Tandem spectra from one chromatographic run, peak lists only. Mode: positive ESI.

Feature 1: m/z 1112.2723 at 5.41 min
183.1476;411, 198.1260;179, 211.1441;344, 226.1187;999, 268.1654;189
323.1728;272, 324.2303;173, 340.1573;194, 436.2525;228, 578.3115;184

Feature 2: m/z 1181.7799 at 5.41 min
183.1497;543, 198.1237;212, 226.1189;999, 268.1626;239, 323.1716;261
354.1774;228, 410.2443;221, 436.2563;299, 453.2432;312, 911.5120;212

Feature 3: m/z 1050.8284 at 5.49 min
183.1478;296, 198.1279;208, 211.1407;278, 226.1175;999, 268.1678;165
340.1798;209, 354.1762;161, 356.1921;155, 598.3090;163, 624.3718;151

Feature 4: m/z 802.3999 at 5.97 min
152.0704;286, 220.0412;126, 337.2740;999, 338.2744;125, 350.1497;94
538.2898;271, 539.2955;81, 556.3027;722, 557.3035;137, 586.3142;198

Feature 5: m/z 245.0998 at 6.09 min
84.9566;233, 123.0775;233, 160.9227;209, 164.9975;240, 173.0517;300
177.0339;279, 211.1012;413, 229.0118;209, 229.1078;999, 231.0969;271

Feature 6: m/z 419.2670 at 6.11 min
211.1020;102, 229.1104;172, 247.1214;504, 248.1267;47, 265.1318;999
266.1353;93, 283.1421;113

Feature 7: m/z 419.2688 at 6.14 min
211.0991;135, 229.1098;151, 247.1215;431, 248.1246;56, 265.1318;999
266.1350;83, 283.1440;72

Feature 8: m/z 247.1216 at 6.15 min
124.0902;144, 203.1551;139, 211.1011;260, 211.1422;154, 212.1042;205
215.1068;154, 217.0713;253, 223.0602;124, 229.1102;274, 247.1205;999

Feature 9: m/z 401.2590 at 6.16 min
115.9584;73, 211.1038;114, 229.1106;197, 247.1220;641, 249.1566;118
265.1337;999, 283.1400;111, 298.9758;77, 327.1946;79, 343.2184;72

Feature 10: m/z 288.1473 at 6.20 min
146.9906;86, 211.1003;247, 229.1086;218, 230.1245;76, 247.1214;383
248.1261;93, 263.0793;75, 265.1329;999, 266.1372;211, 283.1414;106

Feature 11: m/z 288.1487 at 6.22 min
130.9319;70, 149.0335;70, 165.0061;96, 203.0596;133, 229.1170;91
232.9810;67, 247.1201;460, 248.1268;67, 265.1327;999, 283.1442;89

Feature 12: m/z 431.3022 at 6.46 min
131.0009;328, 149.0118;403, 167.0224;539, 203.1107;377, 223.0493;999
275.1521;876, 293.1640;461, 294.1933;440, 331.1801;556, 349.1891;632

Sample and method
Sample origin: Homo sapiens
Instrument: maXis
Extract: methanol-water (4:1)
Method: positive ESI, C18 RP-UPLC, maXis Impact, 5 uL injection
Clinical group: healthy
Material: breast milk
